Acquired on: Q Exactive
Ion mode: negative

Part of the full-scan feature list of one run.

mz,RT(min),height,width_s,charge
355.053,8.10,2.8e6,12,1
99.009,8.10,2.6e6,7,-
363.039,8.10,2.3e6,9,1
124.988,8.10,2.1e6,21,-
334.047,8.10,2.0e6,9,-
381.049,8.10,1.9e6,9,1
344.032,8.10,1.4e6,6,-
337.042,8.10,1.3e6,21,1
71.014,8.10,1.1e6,10,-
116.983,8.10,9.1e5,18,-
166.055,8.10,7.0e5,22,-
189.005,8.10,6.6e5,21,-
343.053,8.10,6.3e5,10,1
316.037,8.14,1.1e6,10,-
336.047,8.15,8.3e5,9,-
350.055,8.15,7.4e5,9,1
307.049,8.17,2.6e7,7,1
306.052,8.17,6.3e6,7,-
353.054,8.17,1.5e6,12,1
195.052,8.17,1.3e6,13,-
201.052,8.17,7.7e5,15,-
249.043,8.17,7.7e5,6,1
172.950,8.17,6.6e5,9,-
339.075,8.17,6.2e5,7,1
117.019,8.20,2.1e6,22,-
75.009,8.22,2.6e6,6,-
341.019,8.22,7.0e5,15,-
135.024,8.24,4.9e6,12,-
163.025,8.27,6.6e7,13,1
136.033,8.27,5.5e7,6,1
103.004,8.27,1.2e7,18,1
135.047,8.27,9.6e5,6,-
321.045,8.27,6.2e5,15,-
211.002,8.27,6.1e5,10,-
165.041,8.29,7.7e6,13,-
134.989,8.29,7.4e6,7,-
135.072,8.29,6.8e6,12,-
117.019,8.29,5.8e6,6,-
134.986,8.29,3.4e6,6,-
154.999,8.29,2.4e6,35,-
71.014,8.29,1.4e6,13,-
309.064,8.29,1.4e6,13,-
295.013,8.31,4.5e6,7,1
431.051,8.31,4.0e6,7,1
245.044,8.31,3.9e6,10,1
459.045,8.31,7.0e5,9,-
271.067,8.32,1.1e7,10,1
75.009,8.32,1.0e7,10,-
89.025,8.32,4.2e6,15,-
327.058,8.32,3.2e6,18,1
293.050,8.32,2.3e6,11,-
299.063,8.32,2.2e6,6,1
279.037,8.32,1.5e6,11,1
135.030,8.34,1.3e9,13,-
278.057,8.34,6.1e7,13,-
137.034,8.34,1.5e7,10,1
313.024,8.34,1.2e7,9,1
99.009,8.34,1.6e6,9,-
279.053,8.36,2.4e8,13,1
146.018,8.39,2.6e6,4,-
275.041,8.39,7.5e5,35,-
279.069,8.42,9.9e5,6,-
281.052,8.44,2.5e7,7,1
96.970,8.44,5.6e6,9,-
309.047,8.44,4.1e6,10,1
135.073,8.47,1.8e6,6,-
158.994,8.47,6.6e5,15,-
145.014,8.49,8.2e8,7,-
87.009,8.49,5.2e6,7,-
99.009,8.49,2.6e6,7,-
288.041,8.51,1.6e6,11,-
146.018,8.54,5.2e7,13,-
291.036,8.54,2.9e7,9,1
115.004,8.54,1.9e7,13,1
96.970,8.54,6.5e6,6,-
129.020,8.54,6.3e6,7,-
145.020,8.54,5.3e6,13,-
71.014,8.54,4.0e6,10,-
161.009,8.54,2.3e6,41,-
145.022,8.54,1.9e6,13,-
214.997,8.54,1.9e6,12,-
197.808,8.54,1.9e6,16,-
144.007,8.54,1.6e6,18,-
145.003,8.54,1.2e6,9,-
199.805,8.54,1.1e6,15,-
192.023,8.54,9.3e5,18,-
180.991,8.56,1.1e7,13,1
289.038,8.56,6.9e6,10,1
145.060,8.56,4.5e6,10,-
323.044,8.56,1.3e6,16,1
145.024,8.56,1.3e6,12,-
226.013,8.56,1.0e6,18,-
144.965,8.56,9.2e5,9,-
318.065,8.56,8.4e5,19,1
147.019,8.59,8.1e6,13,-
174.041,8.59,7.5e6,27,-
337.042,8.59,3.9e6,14,-
144.967,8.59,3.3e6,13,-
335.044,8.59,3.0e6,16,1
98.967,8.59,2.9e6,22,-
208.986,8.59,2.1e6,25,-
145.034,8.59,8.0e5,6,-
334.047,8.59,7.9e5,15,-
210.983,8.59,7.8e5,19,-
216.994,8.59,7.7e5,7,-
195.811,8.61,1.6e6,16,-
118.051,8.64,6.8e5,13,-
136.033,8.69,6.6e6,18,-
313.024,8.71,1.1e6,11,1
173.010,8.71,1.6e7,18,-
75.009,8.71,1.7e6,16,-
345.076,8.71,7.5e5,10,1
201.052,8.74,2.9e6,13,1
163.074,8.74,6.8e5,19,-
130.051,8.76,1.8e6,12,-
171.007,8.76,8.6e5,13,-
327.058,8.78,1.4e6,14,-
135.025,8.78,8.8e5,7,-
439.149,8.78,8.2e5,10,1
195.051,8.86,3.9e6,15,1
96.970,8.86,1.9e6,9,-
175.025,8.86,1.8e6,10,-
308.068,8.88,2.1e6,12,-
165.041,8.88,2.0e7,15,1
309.064,8.88,9.2e6,12,1
339.075,8.88,2.6e6,10,1
338.079,8.91,7.0e5,10,-
136.034,8.93,1.4e6,7,-
365.054,8.93,7.5e5,13,-
115.004,8.96,2.2e6,6,-
99.009,8.96,1.9e6,24,-
145.062,8.98,3.6e6,4,-
265.057,8.98,7.7e5,17,-
353.054,9.00,1.2e6,26,-
226.997,9.03,6.2e6,37,1
94.981,9.03,2.4e6,13,-
111.009,9.06,1.4e6,31,1
319.049,9.08,6.2e6,3,1
349.059,9.08,2.2e6,8,1
318.052,9.08,1.6e6,3,-
368.056,9.08,1.3e6,11,1
339.058,9.08,6.3e5,6,1
245.031,9.08,6.1e5,15,1
662.105,9.10,7.9e5,10,1
145.062,9.11,2.2e7,12,1
127.052,9.11,1.5e6,13,-
71.014,9.11,9.6e5,21,-
375.038,9.13,3.6e6,9,1
393.049,9.13,1.7e6,10,1
189.004,9.13,1.1e6,9,-
365.037,9.13,8.7e5,10,1
86.001,9.13,6.4e5,4,-
174.959,9.15,1.4e6,6,-
175.016,9.18,1.1e7,10,-
175.041,9.18,2.0e6,4,-
838.143,9.18,1.9e6,10,1
71.014,9.18,1.7e6,6,-
351.075,9.18,1.1e6,4,-
87.009,9.20,1.3e7,7,-
175.088,9.20,1.0e7,4,-
174.963,9.23,1.2e7,7,-
175.014,9.23,4.3e6,10,-
176.020,9.23,1.8e6,7,-
83.014,9.23,9.5e5,6,-
174.018,9.25,6.5e6,32,-
360.047,9.25,4.4e6,38,-
375.003,9.25,2.6e6,22,1
86.001,9.25,2.1e6,13,-
389.014,9.25,6.6e5,25,-
373.040,9.28,6.2e6,26,1
353.062,9.28,5.0e6,23,-
175.001,9.28,3.6e6,13,-
393.014,9.28,1.8e6,6,-
176.090,9.28,1.1e6,23,-
211.002,9.28,7.8e5,15,-
437.021,9.28,7.5e5,4,-
115.004,9.30,6.2e7,28,-
87.009,9.30,1.7e7,15,-
99.009,9.30,2.3e6,45,-
117.019,9.30,1.5e6,69,-
83.014,9.30,9.9e5,34,-
359.059,9.30,9.4e5,4,-
175.025,9.32,3.4e9,26,1
351.058,9.32,1.5e8,24,1
127.004,9.32,8.6e6,31,-
113.025,9.32,4.7e6,26,-
71.014,9.32,3.0e6,9,-
85.030,9.32,1.7e6,34,-
131.046,9.32,9.7e5,13,-
421.097,9.32,7.2e5,12,-
231.062,9.35,6.1e5,9,-
116.007,9.37,2.8e6,28,-
131.035,9.37,1.7e6,29,-
175.086,9.40,1.5e7,17,-
176.023,9.40,6.9e6,6,-
71.014,9.40,2.7e6,6,-
351.036,9.40,1.2e6,9,-
373.030,9.40,8.1e5,4,-
359.027,9.40,6.3e5,4,-
186.005,9.42,1.8e7,16,1
174.960,9.42,5.8e6,6,-
114.020,9.42,4.2e6,16,-
175.001,9.42,3.1e6,7,-
253.003,9.42,1.7e6,23,1
112.988,9.42,9.2e5,22,-
362.037,9.45,7.8e6,16,-
174.996,9.45,1.5e6,6,-
354.065,9.45,9.5e5,4,-
349.060,9.47,2.6e6,13,-
175.005,9.47,1.8e6,12,-
176.020,9.47,1.6e6,7,-
175.044,9.47,1.3e6,6,-
347.044,9.47,9.0e5,18,-
88.012,9.47,6.5e5,7,-
359.044,9.49,3.0e7,36,-
358.047,9.49,7.9e6,35,-
175.089,9.49,6.9e6,7,-
175.040,9.49,2.8e6,7,-
363.041,9.49,1.4e6,13,-
361.048,9.49,1.0e6,34,-
175.033,9.52,2.0e7,7,-
175.036,9.52,5.5e6,7,-
101.025,9.52,1.4e6,78,-
504.092,9.52,6.9e5,5,1
307.081,9.54,1.8e6,13,-
549.058,9.54,7.6e5,26,-
176.023,9.57,3.2e6,6,-
351.042,9.57,1.9e6,6,-
359.059,9.57,1.2e6,4,-
359.028,9.57,8.6e5,7,-
306.078,9.59,1.2e7,13,-
146.046,9.59,1.1e7,4,-
351.073,9.59,1.8e6,4,-
74.025,9.59,6.4e5,19,-
135.030,9.62,9.4e6,32,-
111.009,9.62,1.9e6,57,-
395.065,9.64,1.7e6,47,-
175.038,9.67,8.2e5,7,-
534.123,9.68,4.3e6,13,-
175.019,9.69,5.6e6,7,-
175.033,9.69,5.4e6,9,-
175.036,9.69,2.2e6,7,-
358.092,9.71,8.6e5,10,-
146.046,9.71,9.1e7,12,1
128.036,9.71,1.1e7,13,1
135.030,9.71,8.5e6,31,-
244.060,9.71,2.5e6,15,1
102.056,9.71,1.3e6,13,-
893.228,9.71,1.1e6,13,1
535.127,9.71,8.7e5,13,1
182.059,9.74,3.4e6,16,-
96.970,9.74,3.4e6,9,-
152.060,9.74,1.0e6,13,-
168.044,9.74,7.0e5,13,-
329.113,9.74,6.6e5,10,1
319.049,9.79,1.3e6,19,1
161.010,9.79,9.1e5,97,-
175.087,9.81,1.7e6,9,1
305.052,9.81,6.6e5,26,1
174.041,9.84,1.5e7,12,1
132.030,9.84,4.1e6,6,-
350.074,9.84,9.6e5,9,-
112.988,9.84,8.6e5,9,-
130.051,9.86,6.7e5,13,-
132.030,9.91,6.4e6,9,1
137.041,9.91,9.9e5,12,-
75.009,9.93,1.2e6,12,-
375.039,9.96,2.8e6,42,1
94.981,9.98,2.5e6,35,-
175.087,9.98,7.2e5,6,-
99.009,10.01,1.4e6,7,-
164.057,10.01,1.4e6,10,-
347.039,10.01,1.1e6,11,1
171.007,10.03,2.6e6,13,-
277.057,10.03,1.6e6,15,1
75.009,10.06,2.0e6,10,-
175.085,10.08,6.2e5,7,-
87.009,10.11,2.9e6,4,-
164.057,10.11,1.5e6,10,1
89.025,10.11,1.2e6,7,-
426.023,10.13,3.1e6,15,1
367.053,10.16,1.4e7,61,1
175.018,10.16,8.5e5,6,-
175.018,10.16,7.3e5,7,-
385.063,10.21,1.0e7,48,-
87.009,10.21,3.9e6,6,-
101.025,10.21,1.5e6,12,-
75.009,10.21,9.0e5,13,-
99.009,10.23,2.2e6,10,-
218.031,10.23,6.1e5,44,-
386.067,10.25,1.4e6,48,1
392.053,10.25,6.8e5,21,-
339.058,10.25,6.3e5,15,-
393.049,10.26,2.9e6,19,1
165.041,10.26,1.9e6,28,-
117.019,10.28,4.0e6,16,1
302.534,10.28,8.0e5,13,1
606.076,10.30,7.4e6,14,1
89.025,10.31,1.4e6,19,-
148.034,10.31,1.3e6,13,-
111.009,10.33,2.7e6,6,-
101.025,10.33,1.8e6,10,-
147.030,10.36,2.1e7,25,-
129.020,10.36,1.5e7,30,1
409.044,10.36,5.5e6,18,1
87.009,10.36,5.1e6,18,-
391.033,10.36,2.0e6,27,1
408.048,10.36,1.3e6,18,-
426.058,10.36,1.3e6,16,-
427.055,10.37,5.1e6,15,1
401.058,10.38,4.4e6,15,1
85.030,10.38,1.1e6,6,-
247.031,10.38,6.4e5,11,-
71.014,10.38,6.1e5,6,-
419.069,10.40,3.5e6,13,1
191.020,10.41,3.0e7,40,1
209.031,10.41,1.3e7,28,1
383.048,10.41,2.6e6,13,1
99.009,10.41,2.3e6,27,-
101.025,10.48,2.1e6,12,1
425.039,10.48,8.2e5,24,1
175.025,10.53,7.8e7,21,-
145.015,10.53,2.6e6,42,1
351.058,10.53,9.3e5,3,-
207.015,10.58,2.7e6,18,1
163.025,10.58,2.5e6,17,1
75.009,10.58,1.8e6,17,-
111.009,10.63,1.7e6,6,-
105.019,10.63,9.5e5,8,-
94.981,10.66,3.2e6,84,-
101.025,10.68,1.4e6,12,-
351.058,10.70,8.2e5,7,1
279.054,10.70,6.9e5,3,-
359.044,10.70,6.5e5,7,1
128.036,10.71,8.1e5,66,-
185.010,10.71,6.9e5,36,-
134.018,10.73,6.6e5,6,-
179.056,10.76,1.5e7,17,1
105.019,10.76,4.2e6,8,-
161.046,10.76,8.1e5,17,1
361.023,10.81,2.3e6,14,1
317.033,10.81,2.0e6,11,1
363.002,10.83,7.1e5,12,1
133.014,10.83,4.0e7,8,1
105.019,10.83,5.1e6,5,1
319.012,10.83,1.3e6,10,1
275.022,10.83,8.3e5,8,1
309.047,10.85,8.4e5,13,1
115.004,10.86,3.3e6,14,1
96.970,10.86,1.6e6,27,-
177.004,10.86,1.4e6,15,1
99.009,10.86,1.1e6,12,-
117.019,10.86,9.2e5,17,-
380.065,10.93,6.7e5,21,1
349.023,10.96,1.9e6,6,1
391.033,10.96,1.3e6,6,1
111.009,10.96,1.1e6,43,-
425.039,10.98,8.5e5,6,1
393.013,10.98,3.6e6,6,1
101.025,10.98,1.0e6,6,-
392.017,10.98,9.4e5,6,-
135.030,11.03,1.2e8,6,-
527.958,11.05,5.2e6,13,1
263.476,11.06,3.7e6,15,2
426.022,11.06,1.8e6,12,1
75.009,11.08,2.3e6,9,-
117.019,11.08,1.7e6,7,-
101.025,11.08,9.3e5,51,-
99.009,11.08,9.0e5,6,-
457.996,11.08,6.5e5,18,-
505.989,11.10,2.1e7,16,1
135.030,11.11,3.5e8,6,1
89.025,11.11,1.6e6,16,-
207.015,11.13,1.0e8,18,1
735.984,11.13,2.6e6,15,1
423.023,11.15,1.5e8,25,1
422.028,11.15,3.7e7,25,-
415.038,11.15,6.3e6,16,1
456.994,11.15,3.6e6,18,-
647.007,11.15,2.1e6,12,1
279.053,11.15,6.6e5,38,1
136.033,11.16,1.6e7,13,-
438.983,11.16,2.8e6,10,1
135.071,11.16,1.9e6,6,-
88.988,11.16,1.2e6,21,-
534.970,11.16,9.9e5,15,1
135.035,11.18,2.4e6,15,-
423.000,11.18,7.6e5,25,-
565.050,11.20,3.6e6,15,1
135.073,11.21,1.6e6,4,-
134.989,11.23,1.6e6,10,-
175.025,11.26,6.2e6,10,-
332.063,11.26,2.2e6,15,-
135.036,11.26,1.8e6,10,-
379.033,11.26,1.8e6,22,1
437.019,11.28,1.7e6,44,1
363.038,11.30,7.3e5,21,-
175.025,11.33,5.4e6,6,-
137.034,11.33,2.1e6,13,-
99.009,11.38,6.8e5,10,-
